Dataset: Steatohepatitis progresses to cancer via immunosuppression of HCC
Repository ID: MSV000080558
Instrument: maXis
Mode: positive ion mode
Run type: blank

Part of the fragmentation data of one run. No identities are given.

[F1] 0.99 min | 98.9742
# mz,height
97.992,9.0
98.015,10.1
98.974,100.0

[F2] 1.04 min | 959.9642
# mz,height
101.029,12.4
281.050,11.2
355.065,9.0
478.555,9.7
502.875,10.1
698.993,10.5
829.103,12.4
921.923,9.0
922.019,18.3
959.962,100.0

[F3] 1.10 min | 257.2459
# mz,height
100.993,15.8
125.096,22.6
132.960,27.8
155.969,30.4
156.977,15.8
173.982,100.0
177.003,15.8
178.959,18.4
192.980,24.8
195.015,24.1

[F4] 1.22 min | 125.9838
# mz,height
84.959,100.0
98.001,10.9
99.001,12.4
106.021,9.1
116.968,12.4
123.009,5.8
124.041,9.5
125.984,22.3

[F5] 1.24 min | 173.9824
# mz,height
111.982,34.9
116.967,7.0
128.108,8.6
132.957,37.3
133.035,8.6
144.000,9.4
147.984,8.9
150.968,35.1
155.973,69.4
173.982,100.0

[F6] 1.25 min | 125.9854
# mz,height
79.981,8.7
84.939,6.4
84.960,100.0
88.932,5.0
100.049,5.5
102.947,6.7
102.970,13.4
108.043,7.6
125.983,13.7

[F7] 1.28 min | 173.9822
# mz,height
90.947,10.2
108.020,5.6
111.985,6.3
132.956,23.0
142.946,11.7
146.000,4.7
150.965,19.1
155.971,47.7
156.966,5.1
173.982,100.0

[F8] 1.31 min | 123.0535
# mz,height
78.984,10.9
80.050,27.0
123.051,100.0

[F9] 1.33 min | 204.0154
# mz,height
98.974,100.0
116.986,27.2
121.969,12.5
127.071,15.6
139.998,28.6
158.012,29.9
158.972,13.4
163.017,15.2
176.023,13.4
177.001,37.9

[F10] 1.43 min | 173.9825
# mz,height
98.976,10.0
115.035,9.5
131.055,9.7
132.958,75.0
149.939,10.0
150.967,26.1
155.972,100.0
156.963,11.5
162.054,8.3
173.983,87.1

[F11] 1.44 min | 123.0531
# mz,height
90.001,26.8
90.190,10.6
123.053,100.0

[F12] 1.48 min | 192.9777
# mz,height
132.966,20.3
135.040,62.1
153.979,45.8
164.983,28.8
168.958,20.9
171.988,30.7
172.054,24.2
174.983,34.6
177.107,19.6
192.976,100.0

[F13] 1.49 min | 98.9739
# mz,height
87.004,49.5
88.004,15.0
98.974,100.0

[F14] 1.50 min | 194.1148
# mz,height
116.983,12.9
132.958,7.9
135.043,33.4
153.976,12.6
164.979,34.7
165.983,8.2
169.990,8.8
171.983,20.8
183.193,12.0
194.113,100.0

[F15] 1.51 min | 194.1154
# mz,height
107.959,7.0
109.988,7.9
135.044,35.0
149.012,7.8
150.967,12.9
153.980,18.3
155.971,9.1
164.981,16.3
171.986,18.3
194.115,100.0

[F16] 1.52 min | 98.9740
# mz,height
87.000,28.9
88.026,25.8
98.976,100.0

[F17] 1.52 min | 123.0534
# mz,height
99.531,9.3
113.959,5.6
123.053,100.0

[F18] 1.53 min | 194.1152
# mz,height
109.986,6.8
130.960,6.6
135.042,48.9
148.986,9.2
150.966,8.2
153.975,14.1
171.992,7.7
175.112,8.4
183.116,7.9
194.115,100.0

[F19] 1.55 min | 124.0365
# mz,height
80.046,6.6
83.059,11.0
107.073,10.3
108.051,9.9
124.037,100.0

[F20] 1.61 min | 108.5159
# mz,height
86.012,19.1
97.516,28.9
98.510,100.0

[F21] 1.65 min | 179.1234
# mz,height
91.053,62.6
111.021,29.3
116.983,29.3
119.048,100.0
138.955,26.3
140.000,24.2
145.082,28.3
161.123,52.5
168.023,27.3
179.124,100.0

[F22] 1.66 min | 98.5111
# mz,height
78.000,20.1
82.993,20.8
86.002,22.2
87.003,69.4
96.008,100.0

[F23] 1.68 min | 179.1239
# mz,height
91.053,26.5
98.974,43.9
119.046,100.0
139.997,26.5
150.007,22.7
154.971,22.0
157.971,25.8
160.082,22.7
168.099,21.2
179.121,87.8

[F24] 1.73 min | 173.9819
# mz,height
115.031,15.1
131.928,28.8
132.956,68.2
137.021,11.4
144.991,14.0
150.012,14.8
150.968,45.5
155.973,41.7
168.979,17.4
173.984,100.0

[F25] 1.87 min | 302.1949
# mz,height
84.964,12.7
100.969,11.4
102.088,22.7
155.033,9.7
233.147,16.1
260.143,9.7
277.972,11.0
283.089,10.0
287.260,11.7
302.194,100.0

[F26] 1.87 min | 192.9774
# mz,height
135.009,29.8
135.043,100.0
149.957,31.0
152.933,33.3
153.973,32.2
164.027,52.4
170.060,45.2
171.988,29.8
178.966,36.9
182.117,48.8

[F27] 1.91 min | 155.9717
# mz,height
111.985,46.0
112.028,11.7
113.961,11.7
116.986,10.9
132.956,92.3
134.993,12.0
142.950,31.8
144.028,11.7
150.966,16.4
155.972,100.0

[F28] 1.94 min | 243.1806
# mz,height
102.092,3.5
123.115,7.5
145.049,4.7
173.119,3.8
173.983,4.5
193.135,24.8
200.967,11.2
202.105,4.1
210.197,4.3
243.180,100.0

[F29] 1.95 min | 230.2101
# mz,height
85.099,4.2
98.976,6.6
159.980,5.2
188.980,6.3
197.106,7.7
205.988,4.9
209.027,5.2
212.086,4.9
216.043,5.2
230.209,100.0

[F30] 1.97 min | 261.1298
# mz,height
97.989,79.1
98.975,75.0
116.988,72.9
129.066,58.3
131.007,66.7
158.015,100.0
207.135,68.7
209.971,52.1
211.120,66.7
217.032,66.7

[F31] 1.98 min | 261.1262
# mz,height
134.990,13.9
151.100,15.9
159.120,13.4
175.967,12.9
186.090,15.4
187.922,15.9
195.015,28.4
219.011,19.9
237.022,30.8
261.127,100.0

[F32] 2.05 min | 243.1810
# mz,height
85.063,5.5
98.973,6.7
102.092,10.5
164.986,4.6
166.978,5.5
181.052,5.2
186.087,5.5
200.973,7.3
224.135,5.0
243.180,100.0

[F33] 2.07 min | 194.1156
# mz,height
132.954,19.5
135.041,23.7
136.051,15.8
156.053,14.9
163.032,14.5
169.104,13.7
175.042,19.9
192.007,14.1
192.113,20.8
194.115,100.0

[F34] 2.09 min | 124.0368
# mz,height
113.963,21.0
122.022,6.7
124.036,100.0

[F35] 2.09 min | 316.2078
# mz,height
102.090,2.1
123.117,3.4
127.034,2.6
159.064,7.9
176.089,13.6
216.122,39.7
217.125,3.8
264.055,2.1
314.195,2.0
316.208,100.0

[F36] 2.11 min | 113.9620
# mz,height
90.947,14.9
95.046,5.2
97.964,5.0
100.928,5.2
113.961,100.0

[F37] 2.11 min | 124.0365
# mz,height
80.048,6.8
84.017,10.8
84.957,8.1
99.944,5.3
100.942,7.1
124.038,100.0

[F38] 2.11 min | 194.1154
# mz,height
118.112,12.2
130.966,11.7
130.990,11.7
133.940,10.9
148.002,11.3
152.934,13.9
157.065,13.0
166.987,11.7
179.923,11.3
194.115,100.0

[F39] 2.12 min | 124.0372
# mz,height
123.053,68.4
124.014,6.2
124.036,100.0
124.085,19.0

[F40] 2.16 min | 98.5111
# mz,height
87.002,84.0
90.935,13.8
96.008,100.0

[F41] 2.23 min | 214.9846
# mz,height
132.956,56.2
142.951,25.4
155.975,36.9
172.954,16.5
173.961,43.5
191.968,100.0
192.127,33.1
192.974,16.5
209.982,34.6
214.988,14.6

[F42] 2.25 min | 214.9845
# mz,height
131.931,17.4
132.956,40.5
149.956,19.0
172.956,21.9
173.956,70.0
173.984,38.5
187.114,19.8
191.968,79.0
209.977,100.0
210.979,19.8

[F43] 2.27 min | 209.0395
# mz,height
84.961,9.4
105.068,7.7
110.042,10.9
122.018,5.8
143.995,11.1
167.006,6.8
185.922,7.5
188.101,7.5
197.118,6.2
209.038,100.0

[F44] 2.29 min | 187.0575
# mz,height
113.021,100.0
116.983,21.8
158.011,9.1
162.984,9.4
163.017,15.0
164.027,9.4
164.985,12.6
173.041,17.9
181.028,9.6
187.059,82.9

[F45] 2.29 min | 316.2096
# mz,height
102.088,28.3
115.039,8.8
123.116,25.4
124.118,4.0
128.100,6.7
148.995,4.9
165.102,5.0
193.928,4.0
206.950,4.2
316.208,100.0

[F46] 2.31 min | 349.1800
# mz,height
203.009,13.1
210.007,12.7
226.039,14.8
234.916,13.6
263.234,13.1
276.894,15.7
307.121,14.0
313.023,13.6
325.209,13.1
349.183,100.0

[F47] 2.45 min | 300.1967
# mz,height
115.063,8.1
131.003,8.3
193.137,17.3
205.977,7.2
216.119,14.9
217.122,7.9
220.913,9.7
245.144,9.2
272.164,11.0
300.197,100.0

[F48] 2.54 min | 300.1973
# mz,height
81.068,5.1
102.091,6.0
123.113,11.4
159.063,4.5
193.137,43.8
202.109,6.8
216.122,16.5
258.114,5.9
298.153,6.6
300.198,100.0

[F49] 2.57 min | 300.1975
# mz,height
89.896,11.7
102.088,12.2
123.116,31.3
159.079,9.2
192.969,8.4
193.138,44.4
202.102,11.7
202.904,9.9
216.123,14.4
300.197,100.0

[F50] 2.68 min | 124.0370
# mz,height
81.935,3.6
84.957,3.6
99.944,3.2
113.947,2.7
113.964,19.0
115.008,4.3
115.940,4.1
124.037,100.0

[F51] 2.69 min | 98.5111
# mz,height
87.004,100.0
90.948,11.0
96.010,12.2

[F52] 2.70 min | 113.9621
# mz,height
88.986,5.4
90.927,3.8
90.944,15.6
93.948,4.0
100.944,11.3
106.029,9.2
108.954,7.6
113.961,100.0

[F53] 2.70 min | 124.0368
# mz,height
97.923,5.2
103.020,2.9
113.962,12.8
124.037,100.0

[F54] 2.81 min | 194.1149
# mz,height
124.109,11.2
133.046,10.5
135.047,15.2
148.007,9.7
152.950,10.5
153.973,9.4
169.976,11.2
171.983,10.8
185.025,11.6
194.115,100.0

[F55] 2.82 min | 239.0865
# mz,height
89.056,10.8
137.962,11.5
160.933,8.8
166.986,8.1
193.017,10.8
195.017,8.5
198.978,8.5
207.997,9.2
223.149,10.8
239.085,100.0

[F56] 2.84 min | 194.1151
# mz,height
109.985,17.2
130.960,15.7
131.002,15.7
133.919,14.2
135.042,42.2
147.068,15.7
155.970,15.7
170.953,12.7
192.123,30.4
194.114,100.0

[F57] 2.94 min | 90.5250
# mz,height
77.997,8.9
79.022,12.0
87.004,100.0

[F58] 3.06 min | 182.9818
# mz,height
97.965,19.0
113.962,28.9
131.006,14.1
131.973,11.2
133.105,12.0
136.963,14.9
141.956,97.1
141.976,19.8
159.967,100.0
162.033,19.8

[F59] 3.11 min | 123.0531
# mz,height
96.044,4.9
113.954,4.5
116.971,4.5
123.052,100.0

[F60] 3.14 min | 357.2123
# mz,height
91.977,15.0
116.043,14.1
123.114,41.2
143.092,24.5
159.063,17.3
202.103,21.6
216.122,45.4
248.744,14.7
250.150,64.1
357.209,100.0

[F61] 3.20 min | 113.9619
# mz,height
90.947,16.4
99.007,8.2
100.943,24.3
104.010,7.6
108.922,4.4
112.036,9.5
113.961,100.0

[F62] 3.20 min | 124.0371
# mz,height
84.960,3.4
90.948,4.2
99.944,4.2
106.005,3.4
113.961,12.9
115.967,3.2
117.956,4.5
122.037,4.4
124.037,100.0

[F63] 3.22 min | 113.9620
# mz,height
84.015,13.8
89.949,6.8
90.946,27.3
91.948,6.1
97.990,4.9
100.023,10.4
100.941,16.0
113.962,100.0

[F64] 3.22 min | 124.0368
# mz,height
95.948,3.4
113.966,4.1
119.006,3.8
124.037,100.0

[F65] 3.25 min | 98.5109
# mz,height
78.000,87.2
82.997,100.0
87.001,82.0
96.006,28.2

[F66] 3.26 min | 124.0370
# mz,height
79.020,3.1
80.047,4.6
84.959,3.4
85.004,5.8
100.026,5.4
113.027,4.0
119.974,3.1
121.035,5.1
121.054,4.5
124.037,100.0

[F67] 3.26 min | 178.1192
# mz,height
91.053,9.1
118.943,8.1
119.047,8.8
127.012,11.2
130.996,6.2
135.110,10.0
137.939,8.1
149.012,6.2
159.007,6.2
178.119,100.0

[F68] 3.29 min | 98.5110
# mz,height
77.995,44.4
87.003,100.0
88.007,29.8
90.117,22.6
96.009,22.6

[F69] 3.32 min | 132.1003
# mz,height
86.095,66.2
100.972,11.4
108.052,12.9
112.956,11.0
113.962,29.3
116.057,12.9
121.000,10.3
122.016,12.5
129.027,14.5
132.099,100.0

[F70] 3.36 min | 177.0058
# mz,height
112.029,42.8
114.998,26.2
121.029,36.9
125.018,32.2
131.000,35.7
131.997,26.2
141.959,38.1
149.011,26.2
150.993,35.7
177.004,100.0

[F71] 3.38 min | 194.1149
# mz,height
130.999,12.5
134.973,6.9
135.042,15.4
148.984,11.8
164.982,7.8
165.988,10.5
170.951,14.0
171.987,15.7
173.095,7.4
194.116,100.0

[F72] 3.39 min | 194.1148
# mz,height
120.080,12.4
121.086,14.5
131.044,12.8
149.003,11.5
156.040,18.8
160.986,15.0
163.073,21.4
164.981,38.0
177.076,17.1
194.116,100.0

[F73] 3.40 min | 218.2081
# mz,height
88.075,14.3
98.984,5.4
106.082,6.5
130.997,9.5
149.008,10.6
176.913,6.0
194.977,6.0
200.205,10.2
207.130,7.8
218.208,100.0

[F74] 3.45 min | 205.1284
# mz,height
86.974,5.5
126.053,4.9
165.015,5.7
178.118,12.1
179.019,4.9
181.103,5.9
185.102,4.9
186.034,5.3
193.060,5.1
205.129,100.0

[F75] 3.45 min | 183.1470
# mz,height
97.968,23.9
116.978,17.6
141.957,53.1
143.994,12.1
156.135,100.0
159.968,69.4
160.032,13.4
161.127,15.5
174.987,18.8
183.146,51.9

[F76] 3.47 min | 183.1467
# mz,height
97.966,5.9
119.014,2.1
141.954,7.9
149.131,1.9
156.137,93.8
157.139,4.6
159.965,13.3
164.977,3.3
179.008,2.0
183.147,100.0

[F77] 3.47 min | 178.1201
# mz,height
86.975,10.1
116.985,7.3
117.072,11.9
130.947,16.1
130.999,22.0
131.974,10.6
149.012,20.6
155.986,10.6
178.120,100.0

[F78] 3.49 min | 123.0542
# mz,height
78.022,6.1
80.047,14.6
82.026,7.0
99.943,6.1
113.951,7.6
118.946,6.7
123.053,100.0

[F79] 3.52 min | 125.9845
# mz,height
80.050,13.2
84.960,100.0
102.967,11.5
107.017,18.5
114.032,12.3
116.968,6.6
124.043,10.3

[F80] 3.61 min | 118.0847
# mz,height
98.016,15.7
107.024,8.4
108.013,9.7
113.018,4.7
118.084,100.0

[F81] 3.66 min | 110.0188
# mz,height
77.998,69.9
87.003,100.0
93.032,17.0
96.004,34.6
99.008,33.3

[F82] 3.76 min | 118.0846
# mz,height
98.973,6.6
99.974,6.1
100.073,3.0
105.998,7.2
118.084,100.0

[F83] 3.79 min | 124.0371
# mz,height
79.052,5.1
96.042,4.7
112.021,7.2
114.966,3.9
124.037,100.0

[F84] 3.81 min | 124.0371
# mz,height
113.962,8.2
114.029,3.8
122.017,1.6
124.038,100.0

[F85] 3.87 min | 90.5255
# mz,height
77.999,21.1
79.015,10.9
87.004,100.0
87.501,12.0
88.544,4.6

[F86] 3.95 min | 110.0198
# mz,height
77.999,28.3
86.005,59.8
87.002,100.0
96.006,85.9
99.007,46.7
106.014,35.9
107.001,31.5

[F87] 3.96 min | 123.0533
# mz,height
80.052,6.4
96.045,3.8
105.012,5.9
113.965,8.3
121.025,8.1
123.053,100.0

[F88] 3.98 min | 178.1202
# mz,height
130.999,17.2
131.999,8.2
149.007,10.8
162.971,9.5
167.024,11.2
178.119,100.0

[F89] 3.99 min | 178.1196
# mz,height
117.076,13.1
131.000,23.0
135.017,7.5
140.994,8.4
141.955,9.3
153.984,10.6
167.023,9.3
167.974,8.7
169.104,7.2
178.120,100.0

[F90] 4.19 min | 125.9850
# mz,height
84.959,100.0
85.961,6.0
97.128,11.4
102.970,9.7
115.937,7.7
123.014,7.4
123.834,3.4

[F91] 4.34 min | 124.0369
# mz,height
80.053,2.9
84.054,2.9
84.959,3.2
107.015,2.1
124.037,100.0

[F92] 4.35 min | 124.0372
# mz,height
80.056,1.9
112.033,5.5
113.964,1.5
114.036,7.3
116.970,2.7
122.018,3.5
124.037,100.0

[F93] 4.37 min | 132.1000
# mz,height
86.096,100.0
90.903,6.0
93.020,10.3
99.018,7.3
112.991,8.3
113.963,14.0
115.962,6.3
132.101,53.8

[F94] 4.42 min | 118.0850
# mz,height
96.011,14.3
98.019,5.7
98.977,5.7
104.030,8.9
115.032,6.5
118.083,100.0

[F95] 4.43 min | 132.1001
# mz,height
86.096,100.0
98.984,8.9
104.008,11.7
113.960,12.1
132.101,97.6

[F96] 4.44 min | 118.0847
# mz,height
75.026,4.3
103.953,5.9
104.016,6.7
108.014,11.0
118.085,100.0

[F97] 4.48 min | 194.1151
# mz,height
107.046,11.2
117.091,9.6
121.000,11.6
125.960,9.9
130.999,9.2
135.043,35.3
152.949,10.6
153.983,9.9
157.013,15.5
194.116,100.0

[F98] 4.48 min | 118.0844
# mz,height
89.514,9.8
91.642,11.2
94.943,13.0
98.019,11.9
105.518,9.1
118.084,100.0

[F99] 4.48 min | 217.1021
# mz,height
122.016,16.8
141.037,13.1
149.015,25.7
159.001,17.3
173.993,16.8
177.971,12.6
193.129,31.3
210.951,12.6
212.986,13.1
217.104,100.0

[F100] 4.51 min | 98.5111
# mz,height
86.008,100.0
86.998,55.9
89.008,47.5
95.996,42.4

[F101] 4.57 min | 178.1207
# mz,height
119.048,25.2
132.034,15.1
136.951,10.1
148.995,9.4
155.146,9.8
159.942,8.8
164.985,11.5
167.022,15.8
168.029,9.4
178.120,100.0

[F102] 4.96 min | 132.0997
# mz,height
86.094,44.4
88.010,9.5
100.939,10.4
112.026,26.9
113.958,20.1
120.020,11.5
121.036,9.8
132.100,100.0

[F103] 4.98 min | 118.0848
# mz,height
80.007,6.6
96.023,8.7
97.992,5.0
98.019,11.9
108.959,2.5
118.083,100.0

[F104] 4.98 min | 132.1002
# mz,height
86.096,15.7
98.976,6.3
112.015,8.0
113.964,20.3
129.015,8.0
132.100,100.0

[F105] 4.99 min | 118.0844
# mz,height
116.000,2.6
118.085,100.0

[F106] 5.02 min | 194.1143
# mz,height
120.082,12.1
133.098,7.9
134.941,8.2
135.039,24.2
152.939,6.8
159.016,6.3
184.007,10.3
186.982,7.6
188.969,6.6
194.117,100.0

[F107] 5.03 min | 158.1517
# mz,height
102.090,13.6
113.965,5.4
133.052,11.7
133.959,12.9
134.985,5.6
135.002,5.9
141.091,6.1
146.958,8.7
153.005,6.6
158.151,100.0

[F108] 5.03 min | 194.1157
# mz,height
128.993,10.8
131.002,12.5
135.041,18.6
136.086,10.8
142.957,12.2
157.009,9.2
171.053,10.5
176.977,14.6
185.020,11.5
194.114,100.0

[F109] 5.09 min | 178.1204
# mz,height
74.928,8.6
99.977,6.8
119.049,18.8
120.049,9.2
129.009,8.3
131.000,16.0
149.010,8.6
171.941,7.1
172.034,9.5
178.120,100.0

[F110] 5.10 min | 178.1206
# mz,height
89.059,7.0
98.974,13.8
149.009,11.3
152.999,9.5
154.975,7.3
159.004,6.5
159.099,6.0
160.962,5.3
167.017,5.8
178.119,100.0

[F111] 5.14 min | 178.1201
# mz,height
100.970,5.0
112.991,5.2
140.995,7.5
149.008,9.7
159.002,4.5
163.072,7.7
167.021,6.2
168.974,5.0
176.077,11.2
178.120,100.0

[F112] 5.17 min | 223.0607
# mz,height
93.075,13.0
149.007,13.7
159.011,13.7
160.005,13.7
166.952,12.6
199.992,13.0
206.953,16.4
207.036,22.9
209.011,15.6
223.065,100.0

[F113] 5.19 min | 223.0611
# mz,height
115.036,7.5
149.124,8.5
152.869,8.5
163.033,9.8
179.121,7.9
182.948,7.9
207.031,11.1
208.030,10.2
209.008,23.9
223.064,100.0

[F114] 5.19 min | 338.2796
# mz,height
89.057,4.2
139.075,3.3
204.989,3.6
209.107,4.6
226.154,27.0
227.160,3.3
283.048,3.7
313.204,5.8
319.198,3.3
338.278,100.0

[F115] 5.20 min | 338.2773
# mz,height
149.015,2.3
155.133,3.8
226.153,15.8
227.154,4.3
235.040,2.0
271.130,3.0
273.043,1.9
273.999,2.1
288.995,1.9
338.279,100.0

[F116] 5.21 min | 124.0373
# mz,height
80.053,2.4
83.057,2.4
119.023,3.5
124.038,100.0

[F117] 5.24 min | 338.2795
# mz,height
146.992,2.9
149.003,4.2
151.096,2.5
208.139,2.6
226.153,20.5
227.118,2.6
227.153,2.9
279.040,2.8
331.206,2.6
338.277,100.0

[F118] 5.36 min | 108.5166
# mz,height
82.996,34.9
87.002,100.0
96.018,14.1
98.014,17.0
105.006,29.2
